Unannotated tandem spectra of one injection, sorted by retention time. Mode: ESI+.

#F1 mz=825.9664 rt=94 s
[175.9879, 37]
[227.9168, 37]
[243.8977, 57]
[245.8885, 40]
[253.9355, 56]
[263.9031, 82]
[265.8921, 62]
[266.8785, 73]
[299.9324, 34]
[337.9185, 43]
[447.9174, 41]
[469.9234, 45]
[512.9092, 31]
[541.9288, 56]
[561.9286, 46]
[581.9362, 35]
[582.9483, 35]
[664.7950, 40]
[693.9390, 59]
[695.9431, 32]
[711.9489, 34]
[825.9617, 999]

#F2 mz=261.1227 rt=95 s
[91.0579, 91]
[136.0740, 118]
[167.0996, 81]
[197.1295, 44]
[219.1003, 50]
[233.1269, 113]
[238.9395, 69]
[245.0939, 56]
[255.9787, 85]
[261.1190, 999]

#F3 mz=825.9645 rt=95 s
[97.1220, 512]
[253.0204, 412]
[254.9126, 737]
[263.8972, 362]
[266.8951, 637]
[271.9448, 400]
[328.9440, 637]
[357.8987, 999]
[364.9037, 625]
[381.8092, 325]
[431.9511, 649]
[449.9087, 524]
[467.9164, 575]
[469.9218, 637]
[471.9211, 575]
[474.9245, 475]
[552.0134, 575]
[579.9519, 837]
[583.9309, 562]
[693.9601, 787]
[694.9380, 400]
[695.9263, 961]

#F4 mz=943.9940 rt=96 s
[215.8567, 11]
[235.0547, 56]
[312.9548, 35]
[390.7998, 36]
[500.8677, 19]
[509.9084, 17]
[545.9471, 25]
[652.0443, 34]
[675.1851, 17]
[677.9721, 36]
[713.9050, 27]
[776.9340, 28]
[789.9771, 30]
[791.9937, 17]
[931.3276, 14]
[937.9518, 14]
[940.9871, 23]
[943.9926, 999]

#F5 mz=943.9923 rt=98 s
[340.0782, 34]
[387.7408, 46]
[391.9032, 19]
[446.0183, 23]
[478.9103, 19]
[480.4891, 23]
[579.0850, 13]
[616.2345, 28]
[677.9579, 17]
[700.1393, 12]
[769.3286, 31]
[789.9725, 32]
[826.1230, 16]
[873.6362, 23]
[902.0126, 47]
[904.9999, 23]
[924.4201, 16]
[930.5164, 21]
[936.3843, 12]
[942.2067, 11]
[943.9946, 999]

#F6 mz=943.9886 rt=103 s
[490.9120, 39]
[530.0985, 43]
[590.6778, 29]
[657.9481, 57]
[696.0973, 43]
[722.0266, 38]
[743.9718, 22]
[789.9919, 44]
[901.9974, 108]
[943.9943, 999]

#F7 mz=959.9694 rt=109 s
[237.9395, 146]
[283.1105, 149]
[296.1080, 119]
[377.9110, 159]
[424.9783, 157]
[433.9125, 135]
[434.9095, 49]
[470.8998, 78]
[480.4808, 78]
[480.8479, 62]
[563.8369, 65]
[565.9912, 97]
[676.1525, 92]
[844.0013, 97]
[901.9981, 81]
[902.9724, 130]
[925.9605, 151]
[935.3856, 76]
[941.0187, 130]
[957.9604, 286]
[958.0889, 57]
[959.9721, 999]

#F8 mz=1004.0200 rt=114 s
[84.9088, 171]
[412.9112, 58]
[641.2133, 165]
[642.9315, 107]
[782.2308, 105]
[790.9965, 116]
[810.9626, 122]
[820.1191, 148]
[923.0285, 67]
[943.7795, 84]
[943.8881, 134]
[943.9937, 999]
[944.7415, 81]
[944.9933, 177]
[946.0035, 52]
[997.7701, 73]

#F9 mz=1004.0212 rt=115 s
[248.9137, 109]
[283.1056, 190]
[337.1925, 84]
[381.1759, 76]
[635.9570, 42]
[649.4438, 76]
[679.0016, 112]
[680.1251, 78]
[743.0469, 160]
[782.8619, 95]
[789.9803, 126]
[909.8965, 84]
[942.1487, 87]
[943.8862, 90]
[943.9897, 999]
[944.9558, 87]
[945.0143, 395]
[945.7106, 48]
[945.9996, 145]
[948.2687, 50]
[950.6266, 162]

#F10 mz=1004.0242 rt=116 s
[283.1015, 170]
[348.7300, 58]
[485.0279, 81]
[534.0861, 48]
[562.2466, 71]
[586.7472, 85]
[612.7841, 35]
[666.8577, 40]
[706.0118, 46]
[768.7808, 44]
[883.0325, 31]
[943.8821, 89]
[943.9899, 999]
[945.0023, 278]
[957.9960, 44]
[961.9321, 98]

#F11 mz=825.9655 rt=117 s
[245.8867, 206]
[255.9320, 86]
[256.9204, 120]
[257.0595, 107]
[263.9053, 140]
[266.8644, 104]
[268.8774, 79]
[285.9747, 79]
[315.9013, 72]
[355.9058, 88]
[357.9155, 72]
[358.9030, 84]
[359.8648, 107]
[390.8968, 124]
[429.9565, 84]
[469.9946, 79]
[470.9267, 75]
[559.9307, 102]
[603.9656, 111]
[693.9587, 120]
[710.5692, 120]
[825.9626, 999]

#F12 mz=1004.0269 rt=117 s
[283.1077, 283]
[284.1119, 164]
[299.0827, 67]
[334.8643, 97]
[389.9352, 83]
[491.3150, 72]
[591.6207, 45]
[616.2518, 52]
[636.8427, 92]
[657.9296, 65]
[674.0785, 52]
[694.5703, 115]
[922.0229, 72]
[924.0095, 65]
[943.8245, 47]
[943.8738, 115]
[943.9904, 999]
[944.9938, 132]

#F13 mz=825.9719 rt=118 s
[203.0485, 43]
[242.1458, 77]
[244.8946, 90]
[261.9088, 46]
[283.1104, 60]
[284.9012, 47]
[299.0643, 45]
[339.8873, 47]
[339.9487, 55]
[358.8857, 54]
[415.0231, 56]
[449.9187, 45]
[467.9343, 78]
[493.9243, 48]
[553.9178, 64]
[566.1089, 43]
[581.9284, 58]
[582.9259, 62]
[673.9186, 81]
[693.9447, 136]
[711.9526, 54]
[825.9702, 999]

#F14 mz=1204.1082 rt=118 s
[283.0569, 60]
[283.1033, 999]
[284.1113, 197]
[301.1015, 49]
[302.1070, 37]
[315.0306, 32]
[316.8893, 31]
[323.1139, 60]
[385.8291, 60]
[506.9364, 36]
[591.0924, 31]
[623.3076, 44]
[715.0989, 48]
[842.7770, 33]
[860.8196, 38]
[922.0550, 57]
[943.8665, 52]
[943.9902, 684]
[944.9771, 99]
[946.9958, 38]
[948.7098, 45]
[1034.9805, 41]

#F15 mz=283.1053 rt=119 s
[97.0956, 679]
[107.0855, 852]
[134.1097, 586]
[175.1459, 999]
[185.1523, 599]
[192.1917, 293]
[197.1483, 679]
[237.0950, 666]
[241.1531, 586]
[248.2478, 906]
[249.2619, 653]
[260.0565, 786]
[265.1411, 693]
[266.2596, 493]

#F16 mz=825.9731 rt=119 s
[162.9193, 70]
[167.9363, 84]
[245.8901, 188]
[247.8814, 134]
[247.9317, 104]
[249.9192, 68]
[262.8929, 106]
[266.8805, 92]
[312.0062, 78]
[319.9290, 86]
[339.8553, 56]
[339.8977, 104]
[355.9141, 70]
[357.8881, 88]
[358.8859, 186]
[427.9046, 70]
[581.9354, 224]
[583.9015, 106]
[615.0389, 62]
[693.9496, 100]
[803.9657, 58]
[825.9622, 999]

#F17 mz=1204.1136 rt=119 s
[227.9654, 73]
[282.8473, 81]
[283.1045, 999]
[284.1027, 134]
[404.8241, 80]
[563.0243, 46]
[596.9684, 40]
[598.0034, 31]
[713.0906, 61]
[748.5433, 48]
[755.0014, 35]
[789.9751, 41]
[909.2531, 37]
[921.9857, 50]
[943.6532, 44]
[943.9892, 706]
[944.8173, 77]
[944.9991, 57]
[945.9727, 39]
[1006.8786, 56]
[1060.1857, 37]
[1132.1085, 44]

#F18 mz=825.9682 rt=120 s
[201.9575, 231]
[226.8873, 98]
[236.9616, 329]
[245.9349, 159]
[247.9357, 150]
[263.8954, 156]
[264.8825, 185]
[275.8952, 107]
[283.1004, 98]
[335.9035, 153]
[357.8972, 179]
[365.9497, 162]
[394.9181, 104]
[469.0706, 141]
[469.9126, 303]
[470.9099, 124]
[471.9225, 150]
[532.0812, 107]
[581.9091, 211]
[693.9276, 141]
[822.0315, 185]
[825.9731, 999]

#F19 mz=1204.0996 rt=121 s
[279.2367, 51]
[283.1066, 999]
[284.1204, 67]
[333.0674, 62]
[335.0593, 85]
[395.0710, 114]
[543.2324, 103]
[609.9410, 65]
[652.9796, 42]
[659.1716, 44]
[666.9380, 67]
[780.0446, 42]
[927.7162, 33]
[943.9972, 654]
[944.9981, 329]
[945.9911, 39]
[946.0370, 62]
[1005.8821, 42]
[1005.9939, 62]

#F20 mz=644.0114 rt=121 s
[197.1295, 317]
[261.1178, 200]
[284.1104, 210]
[359.2390, 268]
[425.9207, 73]
[583.3279, 229]
[620.5721, 214]
[644.0046, 999]

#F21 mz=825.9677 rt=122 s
[175.9840, 67]
[254.9186, 69]
[263.8985, 87]
[271.9540, 61]
[297.9234, 109]
[297.9548, 63]
[333.9387, 66]
[351.9393, 80]
[355.9122, 75]
[356.8923, 73]
[447.9126, 102]
[467.7993, 72]
[471.9402, 81]
[472.8883, 69]
[496.2107, 92]
[545.9036, 80]
[565.9555, 174]
[581.9335, 83]
[693.9593, 110]
[695.9783, 70]
[778.8883, 72]
[825.9695, 999]

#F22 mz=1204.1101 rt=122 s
[281.1394, 71]
[282.2471, 80]
[283.1060, 999]
[283.2239, 54]
[284.1090, 128]
[285.1118, 128]
[301.1260, 60]
[324.1224, 62]
[500.4272, 102]
[520.0664, 55]
[545.9328, 57]
[549.2988, 125]
[637.2620, 59]
[655.0189, 83]
[677.1340, 51]
[759.1331, 51]
[870.9669, 52]
[943.8710, 62]
[944.0081, 542]
[945.0010, 194]
[945.9980, 59]
[1005.9434, 55]

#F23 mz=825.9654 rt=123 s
[191.9598, 69]
[193.9523, 136]
[227.9371, 80]
[229.9153, 69]
[243.8971, 78]
[254.9361, 121]
[287.9940, 88]
[292.9996, 74]
[301.9464, 97]
[335.9003, 124]
[375.9047, 72]
[411.9346, 107]
[429.8981, 105]
[451.9277, 75]
[485.1087, 69]
[561.9244, 91]
[581.9004, 66]
[581.9403, 80]
[582.9224, 66]
[693.9510, 77]
[813.2776, 85]
[825.9634, 999]

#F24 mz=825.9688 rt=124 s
[220.9318, 70]
[229.9254, 115]
[246.9162, 75]
[247.8863, 67]
[251.0801, 127]
[258.1016, 81]
[263.9149, 91]
[265.9052, 63]
[299.9285, 86]
[320.9346, 93]
[337.8991, 178]
[338.9530, 69]
[377.9093, 84]
[452.9167, 82]
[469.9361, 79]
[547.9234, 82]
[581.9627, 77]
[636.0422, 91]
[693.9320, 84]
[697.9534, 67]
[822.0298, 101]
[825.9697, 999]

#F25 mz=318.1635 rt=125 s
[116.0656, 158]
[129.0875, 292]
[129.1087, 166]
[166.0867, 150]
[171.0848, 215]
[198.0595, 244]
[217.1134, 171]
[227.1187, 162]
[231.0865, 207]
[234.8796, 280]
[243.1319, 187]
[244.1671, 999]
[245.0961, 378]
[245.1660, 199]
[255.1129, 199]
[277.2099, 191]
[283.1091, 227]
[283.1526, 260]
[300.1729, 422]
[312.1706, 227]
[316.2019, 321]
[316.2291, 183]

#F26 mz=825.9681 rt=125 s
[234.9170, 82]
[235.1174, 95]
[236.9605, 65]
[245.8952, 70]
[254.9240, 75]
[273.8996, 79]
[317.8548, 90]
[355.9062, 82]
[357.9052, 60]
[375.9195, 77]
[429.9005, 117]
[441.7556, 62]
[449.9241, 80]
[466.9686, 72]
[488.8707, 62]
[500.9838, 69]
[533.9386, 80]
[581.9243, 75]
[673.9343, 59]
[693.9483, 306]
[790.0203, 67]
[825.9664, 999]

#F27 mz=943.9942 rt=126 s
[249.8944, 81]
[339.9416, 70]
[348.9886, 71]
[401.1413, 85]
[433.9340, 48]
[470.4685, 63]
[489.9153, 41]
[546.1271, 27]
[566.9583, 57]
[675.1658, 64]
[677.9579, 46]
[685.2181, 90]
[689.9888, 87]
[783.1796, 43]
[925.2823, 17]
[940.9541, 21]
[941.0277, 68]
[943.9842, 999]

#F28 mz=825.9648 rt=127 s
[161.0321, 61]
[232.9270, 80]
[256.9557, 68]
[261.8955, 77]
[266.8777, 57]
[311.9479, 64]
[321.9352, 57]
[337.8982, 154]
[345.9277, 66]
[357.9107, 64]
[358.8417, 54]
[359.9026, 80]
[449.9337, 58]
[469.9230, 127]
[503.2077, 60]
[581.9265, 141]
[582.9689, 66]
[583.9354, 122]
[589.0281, 82]
[693.9307, 91]
[749.1440, 61]
[825.9715, 999]

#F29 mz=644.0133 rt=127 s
[211.0132, 122]
[255.0353, 137]
[323.0950, 255]
[326.8106, 153]
[546.1857, 202]
[554.2011, 99]
[609.3301, 137]
[644.0169, 999]

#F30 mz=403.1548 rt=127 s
[230.1396, 999]
[249.1136, 314]
[320.1087, 628]
[335.1972, 671]
[355.2272, 471]
[381.1629, 542]

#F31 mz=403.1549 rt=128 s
[147.0753, 955]
[159.0944, 734]
[162.0892, 808]
[199.0649, 734]
[244.1150, 911]
[249.0947, 808]
[251.0750, 999]
[256.1409, 617]
[275.1047, 940]
[294.8882, 734]
[297.0179, 382]
[299.8705, 367]
[341.2474, 543]
[401.2501, 162]

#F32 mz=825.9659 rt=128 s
[261.9108, 158]
[263.9031, 93]
[267.1667, 89]
[274.9324, 89]
[284.9050, 67]
[287.8904, 104]
[293.7393, 122]
[299.9279, 71]
[355.8902, 100]
[355.9279, 106]
[357.9118, 91]
[364.8864, 91]
[431.9435, 118]
[433.9109, 71]
[449.9069, 98]
[526.9294, 75]
[581.9230, 127]
[675.9726, 80]
[693.9568, 133]
[694.9594, 80]
[763.1891, 67]
[825.9706, 999]

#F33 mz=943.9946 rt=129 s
[227.0762, 36]
[227.1683, 61]
[329.9685, 46]
[339.9863, 54]
[409.1099, 53]
[442.4867, 34]
[538.0367, 67]
[545.9442, 47]
[561.9257, 33]
[570.6386, 35]
[594.1537, 41]
[629.2537, 30]
[658.9605, 44]
[665.9165, 42]
[677.9796, 44]
[678.9354, 49]
[678.9765, 32]
[713.9206, 46]
[809.8753, 55]
[901.9996, 66]
[941.4891, 51]
[943.9897, 999]

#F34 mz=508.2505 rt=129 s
[115.0843, 985]
[209.1158, 561]
[210.1104, 424]
[227.1238, 629]
[228.0980, 629]
[229.9231, 725]
[251.0845, 698]
[304.1690, 233]
[314.1606, 506]
[340.1938, 178]
[357.2385, 520]
[391.2135, 738]
[419.2150, 301]
[420.2154, 999]
[422.8975, 356]
[448.8081, 178]
[471.1276, 903]

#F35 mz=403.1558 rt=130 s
[110.0694, 121]
[136.0635, 206]
[181.1329, 221]
[199.0570, 150]
[244.1253, 289]
[298.1859, 118]
[299.0697, 88]
[301.1747, 153]
[301.2921, 41]
[403.1552, 999]

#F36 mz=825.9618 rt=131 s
[216.9540, 85]
[245.8952, 170]
[248.0820, 116]
[249.9638, 123]
[261.9202, 128]
[263.9075, 130]
[266.8883, 96]
[289.9288, 161]
[294.9306, 94]
[302.7777, 112]
[337.8976, 119]
[347.0203, 92]
[350.1528, 85]
[357.8993, 107]
[448.9053, 92]
[476.8337, 87]
[581.9288, 103]
[583.9344, 175]
[657.2266, 87]
[693.9429, 184]
[780.0797, 87]
[825.9610, 999]

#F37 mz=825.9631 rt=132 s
[229.9207, 97]
[250.8831, 94]
[263.9016, 168]
[270.9189, 136]
[270.9467, 154]
[318.9153, 140]
[319.9279, 113]
[339.8693, 83]
[354.8897, 108]
[467.9102, 106]
[488.2112, 115]
[526.1858, 115]
[540.9446, 173]
[561.9152, 140]
[571.6879, 97]
[581.9325, 85]
[583.9374, 106]
[666.1988, 97]
[693.9249, 285]
[713.9886, 99]
[823.0089, 92]
[825.9563, 999]

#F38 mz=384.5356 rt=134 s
[110.0692, 472]
[120.0816, 258]
[168.1340, 288]
[170.1395, 243]
[207.1142, 269]
[215.1396, 372]
[217.1127, 756]
[218.1210, 369]
[222.1032, 247]
[234.1020, 240]
[235.1172, 332]
[236.1167, 409]
[249.0978, 549]
[258.1434, 247]
[266.1245, 999]
[272.1423, 295]
[296.1522, 247]
[300.1388, 387]
[314.1718, 299]
[318.1546, 501]
[345.1643, 417]
[346.1487, 247]

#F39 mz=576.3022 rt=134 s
[101.0708, 262]
[110.0696, 251]
[167.0817, 247]
[183.1497, 259]
[217.1143, 814]
[235.1197, 825]
[248.1184, 224]
[249.0954, 474]
[252.1329, 351]
[253.1348, 228]
[266.1248, 999]
[314.1682, 983]
[315.1724, 764]
[332.1004, 239]
[335.1846, 224]
[339.2072, 239]
[345.1594, 324]
[350.1400, 336]
[363.1765, 899]
[391.1807, 517]
[428.2065, 455]
[576.2950, 768]

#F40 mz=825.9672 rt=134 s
[154.9886, 86]
[238.9522, 80]
[245.8888, 72]
[263.8955, 67]
[281.8952, 63]
[298.9742, 78]
[319.9384, 101]
[337.8952, 84]
[355.9054, 176]
[357.9106, 106]
[374.9091, 73]
[375.0208, 69]
[407.0792, 87]
[449.9151, 104]
[480.1323, 81]
[539.9208, 63]
[557.7662, 61]
[559.8950, 86]
[581.8624, 75]
[581.9506, 99]
[693.9567, 67]
[825.9662, 999]

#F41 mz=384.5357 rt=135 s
[102.0547, 224]
[110.0679, 214]
[155.0843, 301]
[176.0838, 177]
[184.1398, 214]
[199.1147, 311]
[215.1401, 484]
[217.1193, 835]
[230.1526, 177]
[235.1165, 635]
[244.1313, 190]
[248.1138, 241]
[249.0910, 344]
[266.1209, 999]
[267.1220, 341]
[287.1808, 200]
[288.2057, 177]
[293.2056, 180]
[314.1676, 284]
[340.1686, 204]
[349.2097, 214]
[363.1841, 394]

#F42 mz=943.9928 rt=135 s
[321.1535, 44]
[384.1308, 60]
[446.9421, 49]
[455.3471, 74]
[487.0430, 42]
[643.9996, 34]
[649.2707, 52]
[663.2542, 58]
[677.9882, 108]
[688.1653, 16]
[747.1845, 26]
[752.9198, 39]
[870.0567, 18]
[902.3995, 26]
[906.4219, 21]
[943.9963, 999]

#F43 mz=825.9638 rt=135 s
[240.0817, 151]
[245.8964, 100]
[247.8946, 112]
[263.9037, 98]
[264.8687, 76]
[315.8898, 161]
[332.1041, 121]
[337.8876, 98]
[340.9263, 117]
[362.9500, 85]
[403.1611, 78]
[449.8991, 159]
[469.9059, 144]
[543.9774, 89]
[581.9407, 131]
[582.8973, 93]
[673.9756, 85]
[677.9899, 66]
[693.9280, 210]
[694.9375, 68]
[822.0128, 74]
[825.9677, 999]

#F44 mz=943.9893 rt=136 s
[85.0278, 66]
[107.9653, 52]
[225.9374, 39]
[366.8203, 59]
[397.1761, 36]
[401.8269, 29]
[430.8489, 57]
[433.9501, 68]
[453.9084, 28]
[509.9137, 43]
[536.3303, 44]
[653.8106, 59]
[656.3278, 37]
[689.6646, 54]
[705.8109, 36]
[752.3315, 44]
[782.8359, 52]
[789.9946, 69]
[849.1780, 36]
[882.0001, 51]
[901.9899, 64]
[943.9885, 999]

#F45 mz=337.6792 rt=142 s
[136.0639, 119]
[143.1139, 642]
[145.1240, 84]
[147.0753, 354]
[166.0525, 79]
[171.1176, 211]
[217.1353, 161]
[227.1006, 121]
[227.7478, 89]
[234.1350, 42]
[244.1232, 999]
[245.1113, 109]
[246.1293, 67]
[261.1219, 109]
[283.9420, 121]
[302.8470, 109]
[321.1727, 52]

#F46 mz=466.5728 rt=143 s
[75.0252, 134]
[110.0702, 186]
[155.0891, 181]
[158.0434, 125]
[166.0522, 999]
[167.0472, 136]
[168.0498, 188]
[168.1221, 130]
[171.1076, 147]
[176.0762, 123]
[183.1469, 104]
[196.1244, 106]
[208.1396, 125]
[226.1113, 132]
[235.1197, 231]
[248.1073, 117]
[265.1191, 171]
[266.1195, 179]
[267.1275, 102]
[276.1125, 123]
[278.1563, 347]
[363.1720, 350]

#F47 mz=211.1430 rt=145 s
[169.0645, 103]
[170.0170, 90]
[183.1495, 317]
[211.1403, 999]

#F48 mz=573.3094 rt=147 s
[110.0701, 136]
[166.0597, 126]
[169.1081, 88]
[193.1063, 123]
[207.1246, 81]
[217.1232, 77]
[261.0929, 101]
[278.1495, 125]
[314.1618, 71]
[320.1528, 68]
[332.1097, 90]
[363.1744, 147]
[365.1268, 73]
[396.2350, 75]
[413.2473, 132]
[424.2229, 77]
[476.2464, 90]
[534.1155, 86]
[556.2499, 117]
[556.3122, 172]
[556.3483, 66]
[573.3085, 999]

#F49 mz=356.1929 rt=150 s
[116.0512, 128]
[202.0880, 125]
[303.1180, 94]
[309.0238, 100]
[315.0687, 100]
[356.1936, 999]

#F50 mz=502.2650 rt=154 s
[80.9405, 190]
[120.0777, 215]
[129.0988, 181]
[187.1281, 233]
[194.1336, 211]
[222.1204, 215]
[229.1269, 237]
[230.1349, 211]
[240.1309, 177]
[263.1451, 164]
[291.1986, 220]
[299.9280, 181]
[314.1591, 250]
[335.2185, 220]
[348.1158, 168]
[359.2231, 194]
[363.1831, 185]
[369.1929, 250]
[387.1920, 469]
[388.2124, 357]
[500.2214, 190]
[502.2697, 999]

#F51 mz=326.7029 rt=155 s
[86.0986, 121]
[169.1321, 253]
[185.1365, 267]
[191.1784, 135]
[197.1293, 140]
[198.0851, 182]
[199.0066, 129]
[211.1430, 121]
[213.0978, 121]
[213.1688, 216]
[214.1635, 272]
[227.1016, 118]
[244.1287, 999]
[245.1340, 149]
[255.8890, 146]
[285.2834, 118]
[286.2966, 107]

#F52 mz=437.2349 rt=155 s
[170.0737, 113]
[262.1236, 122]
[266.1199, 141]
[276.0328, 44]
[279.0964, 95]
[284.1301, 99]
[315.1951, 99]
[323.1164, 113]
[342.1106, 55]
[392.6615, 125]
[404.1084, 134]
[437.2315, 999]

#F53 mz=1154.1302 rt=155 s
[256.1206, 61]
[257.0060, 38]
[299.0371, 38]
[299.1313, 51]
[315.1766, 36]
[363.1842, 59]
[407.6523, 63]
[479.2666, 66]
[598.7254, 54]
[663.6279, 46]
[791.9980, 40]
[814.8424, 32]
[852.0165, 50]
[943.5909, 41]
[943.8911, 110]
[943.9904, 999]
[944.9960, 241]
[945.9758, 57]
[981.0047, 34]
[1015.8105, 54]
[1072.5774, 86]
[1114.2838, 32]

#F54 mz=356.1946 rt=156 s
[158.0937, 777]
[159.1131, 180]
[162.9966, 569]
[244.1172, 472]
[271.1050, 416]
[271.1522, 999]
[283.1214, 472]
[286.1806, 569]
[331.1026, 680]
[333.0700, 402]
[354.2127, 486]

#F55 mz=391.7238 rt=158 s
[86.0869, 263]
[102.0475, 111]
[130.0479, 115]
[147.0748, 482]
[148.0800, 144]
[183.1126, 125]
[187.0717, 105]
[200.1384, 999]
[202.1398, 100]
[203.1310, 100]
[228.1323, 492]
[231.1022, 180]
[241.0711, 107]
[248.1168, 375]
[249.1228, 170]
[268.8142, 105]
[283.0914, 125]
[308.1999, 131]
[343.1912, 119]
[352.1030, 107]
[379.9887, 103]
[381.2275, 117]

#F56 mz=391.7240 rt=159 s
[84.0443, 217]
[94.9082, 95]
[120.0835, 127]
[130.0502, 310]
[147.0767, 506]
[155.1158, 123]
[183.1433, 127]
[184.1470, 146]
[185.1609, 99]
[187.1422, 97]
[200.1388, 990]
[201.1339, 133]
[228.1336, 999]
[230.1043, 185]
[231.0930, 179]
[244.1332, 106]
[248.1248, 478]
[263.1310, 198]
[294.1734, 127]
[308.1901, 265]
[325.1889, 120]
[365.2091, 151]

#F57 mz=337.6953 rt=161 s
[118.0870, 228]
[137.9616, 380]
[183.1582, 315]
[185.1604, 999]
[188.0768, 380]
[197.1271, 244]
[203.1415, 250]
[211.1429, 293]
[213.1577, 510]
[215.1530, 195]
[229.0646, 293]
[233.1277, 261]
[237.1089, 342]
[244.1247, 375]
[266.1180, 440]
[308.6641, 337]
[313.1445, 391]
[334.1703, 749]

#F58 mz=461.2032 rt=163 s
[101.0725, 480]
[104.0516, 278]
[150.0556, 739]
[152.0540, 226]
[155.0946, 337]
[171.1002, 229]
[177.1000, 226]
[181.0956, 325]
[183.1427, 192]
[236.1279, 201]
[237.1254, 266]
[248.1129, 235]
[249.1270, 492]
[264.1560, 238]
[266.1193, 445]
[277.1228, 195]
[278.1432, 297]
[335.1852, 216]
[341.1314, 198]
[361.1953, 241]
[363.1827, 473]
[461.2012, 999]

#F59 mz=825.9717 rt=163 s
[227.9276, 114]
[244.1318, 93]
[245.8935, 330]
[263.9059, 127]
[293.8895, 130]
[337.8987, 91]
[357.2067, 104]
[385.1178, 99]
[447.9058, 88]
[469.8956, 99]
[471.8198, 119]
[539.3224, 123]
[577.9982, 149]
[580.9463, 104]
[583.9329, 91]
[618.2736, 93]
[673.9434, 108]
[693.9429, 125]
[695.9394, 136]
[808.3214, 127]
[821.9993, 114]
[825.9724, 999]

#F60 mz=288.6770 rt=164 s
[86.0936, 53]
[110.0696, 258]
[116.0693, 999]
[117.0774, 56]
[122.0679, 49]
[125.1334, 49]
[178.1249, 51]
[178.1410, 44]
[183.0788, 63]
[206.1299, 44]
[218.1150, 38]
[223.1560, 92]
[224.1518, 40]
[229.1591, 41]
[231.0974, 39]
[238.9309, 37]
[241.1900, 36]
[249.0264, 32]
[251.1452, 252]
[252.1473, 44]
[253.0957, 34]
[287.1674, 36]

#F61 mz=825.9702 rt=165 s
[182.1319, 112]
[223.0295, 96]
[224.0222, 88]
[229.9125, 91]
[245.8913, 261]
[247.0184, 77]
[262.8914, 161]
[276.0900, 72]
[317.9065, 86]
[321.9270, 84]
[324.9302, 74]
[357.9077, 106]
[388.9799, 67]
[411.2078, 98]
[422.6510, 120]
[543.1971, 125]
[581.9329, 175]
[587.0086, 69]
[673.9318, 130]
[693.9405, 149]
[805.3917, 79]
[825.9645, 999]

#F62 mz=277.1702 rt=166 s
[86.0928, 362]
[97.0752, 380]
[122.0633, 362]
[167.0730, 292]
[172.0354, 203]
[183.1467, 999]
[185.1028, 362]
[195.0777, 310]
[196.0564, 389]
[197.0669, 769]
[197.1308, 389]
[212.1035, 619]
[214.1153, 407]
[222.1557, 433]
[229.0886, 548]
[229.1473, 858]
[255.9631, 248]
[257.9529, 300]

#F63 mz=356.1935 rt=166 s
[165.0434, 128]
[189.0990, 66]
[213.1246, 66]
[261.1395, 140]
[271.1409, 190]
[326.1237, 84]
[339.1297, 93]
[354.1491, 62]
[354.1851, 54]
[356.1943, 999]

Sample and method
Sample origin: Staphylococcus aureus
Acquired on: maXis
Clinical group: atopic dermatitis
Extract: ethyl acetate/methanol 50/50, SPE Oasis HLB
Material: bacterial isolate extract
Study: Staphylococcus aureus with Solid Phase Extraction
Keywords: metabolomics, LC-MS
